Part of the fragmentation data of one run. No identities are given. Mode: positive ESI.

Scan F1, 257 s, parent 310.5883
114.0373	15
120.0180	3
148.8979	3
160.0405	17
163.0309	4
173.0690	4
178.0810	4
179.0274	8
179.0867	4
181.0275	11
183.0075	3
189.0263	4
189.0473	4
199.0390	46
200.0388	7
205.0580	4
207.0612	14
213.0576	4
215.0872	3
217.0127	4
217.0475	100
218.0473	9
221.0370	5
224.0349	4
235.0594	10
241.0493	3
251.0788	5
274.0701	6

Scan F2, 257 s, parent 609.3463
98.0600	3
160.0417	5
165.0634	3
203.0847	3
223.0599	3
261.0853	2
301.1505	2
328.1260	3
333.0836	3
337.1174	2
340.0533	3
348.1445	3
402.1235	3
446.1672	6
452.2388	9
453.2629	2
470.2555	12
526.2394	4
527.2217	4
528.2362	4
548.0264	2
550.2139	3
551.3000	3
609.3483	100

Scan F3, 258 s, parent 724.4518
77.0035	9
89.0588	39
115.0761	17
119.0508	51
133.0849	100
145.0688	15
147.0468	38
159.1004	26
160.1010	8
163.0780	52
164.0815	8
175.0921	12
177.1113	61
187.1182	9
189.0954	29
191.0731	13
203.1267	9
207.1028	69
208.1047	11
221.1417	7
231.1399	8
233.1192	10
251.1294	43
252.1350	12
647.3669	7
689.4054	7
690.4117	11
724.4593	22

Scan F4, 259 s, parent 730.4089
337.1118	1
369.1403	2
411.1537	1
452.2422	2
454.2946	2
550.2004	2
568.2296	2
730.4102	100

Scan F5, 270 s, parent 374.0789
100.0777	4
104.0298	4
104.0482	26
105.0562	3
114.0357	21
117.0559	15
126.0383	4
131.0600	5
134.0603	8
135.0593	4
154.0317	5
159.0556	100
160.0432	38
161.0449	7
169.0284	4
180.0973	6
191.0475	4
195.0224	3
197.0374	4
200.0347	9
215.0121	8
215.0438	26
226.0615	4
243.0423	9
254.0527	7
323.1421	3
334.1750	3

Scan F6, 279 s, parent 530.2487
115.0391	7
227.1159	7
229.1428	7
257.1277	18
259.1425	5
284.1490	8
299.1352	6
300.1382	5
301.1533	100
302.1547	26
303.1343	13
303.1630	7
327.1270	9
328.1373	14
329.1483	26
330.1531	9
355.1861	5
356.1958	6
367.1588	7
385.1740	9
411.1561	10
413.1638	7
415.1830	24
416.1924	6
443.1803	52
444.1807	10
445.1953	21
530.2440	22

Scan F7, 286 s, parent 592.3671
85.0263	10
112.0742	2
119.0879	3
135.1137	2
141.0185	11
142.0036	4
144.1000	3
199.0170	4
217.0376	2
219.2088	4
237.2182	4
255.2265	2
269.1747	5
283.1980	5
321.2632	2
339.2522	13
340.2505	4
357.2734	2
400.3097	4
414.2978	8
415.3094	3
416.2074	2
416.3358	100
417.3397	28
418.3424	4
466.2257	2
504.2664	4
592.3687	44

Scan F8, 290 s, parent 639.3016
85.0277	2
105.0729	2
109.1034	2
113.0234	3
131.0328	2
133.1024	3
135.1168	3
141.0183	8
144.1003	4
145.1020	2
157.0453	3
159.0255	3
164.1051	3
173.1327	3
192.0999	2
209.1295	4
285.2199	2
288.1473	2
301.1578	7
413.1698	6
431.1784	19
432.1837	4
464.2561	3
464.3363	100
465.3397	21
466.3410	4
637.3811	3
639.3013	2

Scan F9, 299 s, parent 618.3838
125.9913	5
141.0166	7
269.9359	7
287.9486	8
289.9417	4
309.9525	4
329.9591	4
331.9525	12
333.9453	3
351.9581	8
352.9453	3
353.9572	4
354.9330	3
393.9695	17
411.9798	5
413.9752	14
415.9713	13
442.3527	75
443.3540	19
444.3559	4
455.9879	20
457.9818	4
475.9900	26
477.9862	37
478.9765	3
540.0048	100
558.0172	31
618.3863	41

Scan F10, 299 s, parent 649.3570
124.0739	2
134.0942	2
166.0886	1
176.1076	2
192.1021	16
193.1056	1
216.1004	2
217.1074	1
218.1167	5
234.1118	100
235.1162	14
236.1266	8
299.1400	4
301.1194	1
343.1658	8
344.1610	1
359.1195	1
359.1963	14
360.2015	3
381.1822	4
399.1913	5
400.1942	1
427.1449	1
473.3241	5
474.3207	2
475.3281	2
524.2777	2
649.3511	8

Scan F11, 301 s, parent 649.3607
124.0759	2
166.0890	2
176.1064	2
192.1013	17
216.0964	2
216.1865	1
218.1164	6
234.1121	100
235.1154	22
236.1245	14
255.1129	2
299.1386	3
301.1190	2
315.1541	2
341.1926	1
343.1595	6
344.1686	2
357.1733	1
359.1948	14
360.1962	4
369.1768	1
381.1836	4
382.1825	2
399.1477	1
399.1909	5
400.2025	3
475.3392	2
506.2649	3

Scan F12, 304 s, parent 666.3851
95.0844	4
107.0880	4
119.0511	5
119.0857	6
131.0848	5
133.0829	9
141.0149	7
144.1001	7
145.1039	5
147.1165	4
163.0826	4
167.0563	14
167.0870	5
171.1174	4
177.0391	6
188.0705	3
189.0936	4
194.1218	4
207.1038	6
209.1309	3
284.1179	3
317.1471	4
327.1476	5
490.3532	100
491.3560	36
492.3584	7
622.0309	9
666.3843	58

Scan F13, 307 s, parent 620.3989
125.9916	4
269.9356	5
287.9506	4
289.9423	5
291.9375	5
301.1540	14
311.9445	5
331.9548	11
351.9606	10
367.2904	4
373.9654	6
393.9674	24
395.9674	4
413.9758	13
415.9733	16
444.3667	30
445.3312	10
445.3689	10
455.9869	19
457.9856	6
475.9936	21
477.9897	37
478.9831	5
540.0053	100
541.0081	12
558.0162	39
559.0192	4
620.4050	12

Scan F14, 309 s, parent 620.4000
269.9389	5
287.9473	5
289.9417	8
290.9242	4
291.9405	4
301.1541	9
311.9489	4
329.9568	4
331.9546	8
351.9579	10
353.9551	4
373.9608	4
391.9754	5
393.9716	19
413.9755	13
415.9732	16
416.9618	4
444.3659	7
455.9875	19
457.9827	6
475.9927	24
477.9882	42
478.9883	5
540.0069	100
541.0084	10
558.0164	37
559.0225	4
620.4000	4

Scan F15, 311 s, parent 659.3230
135.1189	2
137.1328	3
142.1213	2
158.9998	2
159.1124	2
165.0904	3
181.0125	4
197.0762	3
198.9788	3
199.0203	31
201.1637	2
207.0861	2
307.2602	100
308.2689	16
309.2649	2
349.2641	5
385.2524	3
412.2036	2
472.2696	4
481.2591	3
482.3075	3
483.2980	35
484.2908	11
536.2681	5
599.1554	2
659.3295	7

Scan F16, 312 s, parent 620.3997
194.1165	5
269.9364	4
289.9419	6
290.9281	5
291.9355	6
297.1227	8
298.1231	4
313.1154	6
331.9522	12
351.9582	8
353.9535	4
373.9654	4
393.9696	22
413.9760	15
415.9730	14
444.3669	16
455.9877	19
457.9796	7
475.9938	21
477.9892	37
540.0056	100
541.0113	8
558.0174	33
581.2388	10
582.2456	7
599.2512	9
600.2525	6
620.3979	7

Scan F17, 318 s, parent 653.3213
164.1039	6
192.0992	4
209.1272	15
299.1410	6
301.1535	4
302.1636	14
303.1707	8
313.1586	6
315.1695	30
316.1772	8
343.1657	4
345.1789	5
353.1403	4
371.1577	18
372.1649	5
409.1774	4
410.1726	4
411.1849	4
413.1707	5
427.1846	18
428.1924	10
443.1778	7
444.1768	3
445.1968	100
446.1985	23
488.2746	7
506.2828	5
635.3145	7

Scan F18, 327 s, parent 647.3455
192.1034	15
193.1024	5
207.1122	6
218.1124	5
234.1150	71
235.1142	20
236.1285	8
255.1443	6
271.1455	5
297.1594	8
299.1399	12
300.1368	7
313.1590	8
314.1605	4
315.1300	5
315.1721	38
316.1758	17
329.1766	4
339.1654	11
357.1203	4
357.1797	100
358.1833	24
359.1888	12
413.1758	4
464.2340	6
504.2555	10
520.2479	11
521.2443	6

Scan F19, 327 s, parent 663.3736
118.9722	6
120.0800	11
129.1026	15
162.0544	7
166.0820	7
180.0994	8
192.1031	21
206.1181	7
234.1113	100
235.1120	12
236.1257	9
248.1258	75
249.1338	13
250.1424	18
299.1363	10
301.1017	9
313.1543	22
314.1641	6
315.1278	11
343.1172	6
357.1784	20
359.1975	19
371.1934	6
373.2119	7
374.2122	7
413.2150	13
538.2888	6
622.0270	11

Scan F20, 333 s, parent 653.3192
192.1030	7
209.1264	7
257.1151	9
273.1158	7
288.1430	9
301.1563	100
302.1547	10
303.1208	10
303.1609	9
313.1497	8
315.1679	25
328.1421	18
329.1441	21
331.1623	9
353.1586	8
385.1755	19
399.1968	7
413.1817	11
415.1881	16
443.1000	8
443.1785	86
444.1848	15
445.1988	51
446.2020	9
530.2481	19
531.2551	12
651.3036	22
653.3118	14

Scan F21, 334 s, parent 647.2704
115.0371	3
190.0855	6
205.0962	8
207.1117	3
229.0957	3
255.1124	9
271.1052	6
271.1430	3
273.1238	4
283.1061	3
284.1155	3
285.1195	5
286.1306	5
299.1371	100
300.1414	17
301.1156	7
313.1508	3
325.1167	2
326.1266	3
327.1324	8
329.1480	5
331.1260	4
413.1710	5
441.1676	13
442.1685	3
443.1806	10
515.2230	3
647.2698	24

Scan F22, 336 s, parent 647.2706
115.0376	3
148.0762	4
190.0848	6
205.0956	5
207.1131	3
255.1109	9
271.1082	3
271.1432	3
273.1210	4
283.1042	3
286.1281	6
287.1371	4
299.1376	100
300.1424	19
301.1181	9
301.1496	6
313.1536	3
326.1238	4
327.1327	11
329.1494	5
331.1302	4
383.1584	3
411.1554	3
413.1704	5
441.1645	10
443.1783	10
444.1842	3
647.2697	17

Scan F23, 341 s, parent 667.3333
120.0776	5
129.1028	5
130.0615	5
188.0784	5
209.1242	9
219.1135	5
271.1397	8
300.1311	7
301.1555	5
302.1608	23
303.1623	14
315.1703	22
316.1794	6
327.1759	5
329.1552	6
345.1827	15
353.1432	5
381.1739	6
385.1723	18
386.1878	6
399.1876	4
411.1907	5
427.1872	18
441.2003	11
457.1871	6
459.2126	100
460.2127	32
622.0280	5

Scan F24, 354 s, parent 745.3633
89.0648	3
120.0814	3
133.0753	3
133.0862	5
134.0899	3
184.0728	11
705.9748	3
745.3672	100

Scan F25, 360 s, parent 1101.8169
120.0781	29
129.0975	22
130.0503	11
136.0736	52
141.1021	12
147.0731	13
169.0952	23
170.0982	9
187.1049	10
212.1022	9
216.0983	13
223.1094	12
229.1185	12
230.1122	19
231.0963	13
248.1218	43
269.1215	10
270.1436	19
283.1412	10
312.1581	12
398.2001	20
416.2125	100
417.2224	15
422.2122	10
440.2163	22
594.7525	10
702.3378	22
944.4668	10

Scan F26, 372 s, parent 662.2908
148.0755	3
190.0836	8
205.0958	5
229.0982	3
255.1119	15
256.1141	4
271.1081	3
283.1084	4
299.1414	5
300.1465	7
301.1500	3
311.1362	3
313.1541	100
314.1556	26
315.1346	8
316.1381	3
329.1461	3
331.1252	3
340.1392	4
341.1469	10
425.1717	3
427.1826	4
455.1762	10
456.1826	4
457.1984	9
458.1989	4
529.2468	4
662.2921	11

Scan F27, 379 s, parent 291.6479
86.0977	6
93.0717	9
99.0556	5
104.1074	35
105.0699	9
112.9889	8
118.9173	9
124.9936	6
131.0035	12
136.9310	14
149.0175	6
154.9397	9
162.9463	10
163.0083	8
167.0239	6
172.9500	14
180.9558	11
181.0272	6
184.0735	100
185.0749	7
190.9599	35
198.9673	23
210.9668	16
214.9663	8
216.9775	51
226.0137	6
228.9776	18
258.0378	12

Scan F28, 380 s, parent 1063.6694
104.1056	21
184.0715	44
185.0744	2
258.1075	2
483.2448	2
502.3262	5
503.3290	1
520.3370	100
521.3406	26
522.3436	4
526.3273	5
527.3299	1
534.3530	1
542.3188	5
543.3218	1
544.3372	94
545.3407	26
546.3427	5
558.3533	1
623.4371	1
647.4354	1
1063.6682	23

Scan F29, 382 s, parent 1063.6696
86.0976	1
104.1062	37
105.1084	2
184.0719	61
185.0770	4
258.1083	3
483.2458	13
484.2491	5
502.3276	5
503.3312	2
520.3379	100
521.3403	27
522.3416	4
526.3307	5
527.3281	2
534.3512	2
542.3208	28
543.3229	8
544.3370	92
545.3414	28
546.3450	5
558.3522	2
566.3162	2
623.4308	1
1061.6511	1
1063.6687	11

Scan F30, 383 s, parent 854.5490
104.1065	28
143.0828	4
184.0736	10
337.2697	5
483.2492	75
484.2469	19
542.3174	100
543.3239	20
544.3350	7
545.3325	5
622.0510	6

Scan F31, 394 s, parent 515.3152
86.0963	4
104.1060	55
105.1093	3
146.9801	19
162.9460	2
163.0139	2
181.0247	2
184.0719	11
198.9657	4
216.9769	9
228.9775	4
240.0984	4
254.9926	2
296.9437	3
313.2721	32
314.2776	3
334.9573	4
415.2221	3
419.2520	2
437.1996	3
449.1942	4
459.2456	100
460.2493	4
467.2096	2
475.2195	2
478.2548	5
478.3270	17
479.3263	5

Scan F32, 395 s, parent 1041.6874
104.1063	29
105.1103	1
184.0724	61
185.0751	3
258.1063	2
459.2473	3
478.3272	7
479.3323	1
496.3391	100
497.3425	24
498.3472	4
510.3519	1
518.3229	7
519.3282	2
528.3458	5
529.3509	1
544.3420	3
546.3549	95
547.3593	24
548.3610	5
560.3697	1
568.3317	1
1041.6875	14

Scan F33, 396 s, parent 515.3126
86.0979	8
104.1078	43
109.1025	3
146.9797	27
163.0239	2
176.9858	2
184.0716	12
189.1694	3
198.9642	3
216.9815	6
234.9933	2
239.2385	3
257.2522	2
258.0376	4
270.9221	2
313.2020	2
313.2704	30
314.2738	4
332.2144	2
394.0278	2
411.1720	2
415.2303	2
449.2052	2
459.1494	3
459.2459	100
460.2520	3
478.3238	8
479.3321	3

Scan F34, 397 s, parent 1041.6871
104.1070	23
146.9799	4
147.0780	2
184.0727	100
185.0703	5
459.2500	4
460.2434	2
478.3237	3
485.2588	6
486.2626	2
496.3396	37
497.3438	10
504.3466	2
518.3232	22
519.3172	3
520.3214	4
522.3525	32
523.3631	4
528.3397	3
544.3322	16
545.3427	4
546.3530	23
547.3600	4
548.3680	2
625.4581	2
1039.5189	4
1039.6742	3
1041.6814	4

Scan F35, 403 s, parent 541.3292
86.0955	4
104.1068	67
105.1104	3
124.9989	2
146.9824	19
163.0184	2
181.0287	2
184.0741	16
198.9664	3
216.9810	4
240.1032	5
254.9952	2
296.9456	2
322.9666	2
334.9632	2
339.2244	6
339.2948	24
340.2977	3
357.2397	2
441.2422	4
475.2199	8
476.2225	3
485.2704	100
486.2729	6
501.2313	2
504.2913	4
504.3506	15
505.3596	4

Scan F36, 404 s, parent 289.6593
104.1076	28
124.9987	18
140.9881	7
162.9549	8
166.0574	9
181.0253	29
184.0735	60
188.9233	17
196.9290	21
206.9296	14
214.9394	79
216.9458	11
222.9438	9
231.9257	11
231.9530	10
232.9513	14
234.9507	9
237.9913	29
239.9988	12
240.0966	13
240.9562	13
252.9562	9
256.0015	100
257.0084	8
270.9693	12
272.9895	20
274.0139	28
274.9807	8

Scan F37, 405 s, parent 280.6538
86.0948	6
95.0866	6
98.9838	6
104.1067	45
105.1113	11
112.9889	17
124.9976	27
131.0012	18
136.9314	20
149.0113	32
154.9409	13
162.9462	22
163.0139	7
165.0043	5
167.0237	10
172.9523	20
180.9538	13
181.0248	5
184.0724	100
190.9349	5
190.9615	73
192.9583	10
198.9663	30
205.9470	7
210.9650	6
216.9770	85
228.9793	20
246.9881	10

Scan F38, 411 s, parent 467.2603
72.0445	5
125.0599	5
184.0737	10
185.0273	5
203.1376	5
229.2023	5
292.2966	11
411.1957	5
465.1961	5
465.2394	18
467.2589	100

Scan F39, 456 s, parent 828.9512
89.0594	7
102.0701	3
119.0513	5
124.9964	3
131.0712	4
133.0845	26
146.9821	22
147.0477	10
159.1000	3
163.0778	8
177.1123	13
184.0726	100
185.0731	4
189.0973	4
195.0442	3
207.1003	7
221.1385	8
283.1741	4
299.0649	5
355.0771	3
478.3334	3
623.5090	5
645.4847	30
646.4868	15
647.4995	6
649.5175	3
769.4706	15
770.4782	10

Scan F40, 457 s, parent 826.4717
89.0588	3
119.0489	6
133.0851	37
146.9824	15
147.0479	10
147.1006	10
159.1002	6
163.0806	5
165.0633	5
173.1148	4
177.1099	9
184.0721	100
185.0771	8
189.0939	4
195.0462	5
207.1049	6
251.1248	6
265.1678	3
299.0607	9
478.3174	3
623.5012	6
624.5178	4
645.4847	33
646.4948	15
647.4811	3
769.4758	18
770.4603	6
770.5029	6

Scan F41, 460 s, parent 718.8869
87.0439	3
89.0594	5
119.0518	12
124.9978	3
133.0844	36
144.0787	3
145.0663	7
147.0469	15
148.0423	3
159.1006	3
163.0752	10
167.0562	7
175.0979	4
177.1130	16
184.0724	100
185.0733	6
188.1032	4
189.0941	5
195.0493	6
207.1044	13
221.1369	6
225.0449	3
251.1315	11
283.1760	4
297.0765	4
299.0611	14
300.0617	4
301.0575	3

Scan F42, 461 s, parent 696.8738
89.0606	53
101.0553	13
115.0736	9
119.0520	38
129.0900	12
133.0856	100
143.1049	9
145.0692	17
147.0466	43
163.0783	31
167.0544	13
177.1098	39
184.0734	15
189.0948	44
191.0714	13
205.1427	17
207.1034	49
208.1045	22
225.0432	10
251.1265	23
295.1572	10
299.0595	46
300.0602	12
353.2607	9

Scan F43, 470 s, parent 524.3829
86.0985	7
124.9979	5
147.1118	5
166.9804	9
184.0722	100
185.0773	10
193.0896	8
265.2433	4
343.1952	5
387.1904	5
410.1992	5
411.2063	9
521.3111	5
522.3336	5

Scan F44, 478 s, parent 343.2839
86.0968	7
96.0776	4
98.9801	6
109.0992	6
124.9981	20
184.0712	100
264.2653	67
265.2654	6

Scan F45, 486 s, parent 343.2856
124.9980	28
184.0719	100
184.1062	4
185.0730	10
203.0236	3
237.2299	4
256.2644	3
264.2680	69
265.2699	13

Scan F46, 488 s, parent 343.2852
86.0974	17
95.0707	2
96.0838	4
104.1059	2
124.9993	18
126.0023	3
184.0725	100
185.0714	9
186.0833	3
236.2465	6
256.2624	3
264.2663	55
265.2696	10

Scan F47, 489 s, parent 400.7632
104.1048	3
109.1022	3
115.9649	3
117.9570	4
121.1019	3
125.0005	12
153.0215	3
163.0140	4
170.0104	3
171.0150	3
184.0190	3
184.0738	100
185.0739	3
186.0753	3
205.0537	3
210.0387	4
215.0346	3
221.0809	3
234.0188	3
258.0011	7
260.0391	3
262.2615	3
264.2660	9
272.9897	3
273.9951	4
319.1960	3
337.2042	10
339.2073	3

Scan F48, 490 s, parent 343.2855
86.0948	15
98.9842	4
110.0974	2
124.9987	16
135.1113	2
184.0722	100
185.0768	10
236.2275	5
256.2663	3
264.2664	52
265.2737	10

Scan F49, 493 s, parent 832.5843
86.0952	4
133.0863	3
146.9809	65
147.9840	2
164.9918	3
184.0726	80
185.0763	5
341.3062	9
342.3062	2
489.2380	6
627.5341	15
628.5385	7
645.4828	5
646.4911	12
647.4984	8
648.5037	3
649.5167	100
650.5197	38
651.5242	8
769.4826	2
770.4801	6
771.4899	4
773.5108	58
774.5131	25
775.5167	7
829.5577	7
830.5687	6
832.5838	56

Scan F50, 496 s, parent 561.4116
133.1021	2
163.0143	3
169.0544	2
184.0737	4
213.1064	2
229.0353	2
231.0349	2
241.0723	2
264.1126	2
281.1728	2
283.1904	3
337.2366	2
506.3210	2
507.3636	2
544.4119	3
559.3873	2
561.4109	100

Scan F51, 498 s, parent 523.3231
184.0734	3
465.2436	2
466.2478	1
467.2593	6
468.2661	1
521.3079	12
523.3228	100

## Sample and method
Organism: Homo sapiens
Mass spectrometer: maXis
This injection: material: plasma
Title: S aureus infection biomarkers
Repository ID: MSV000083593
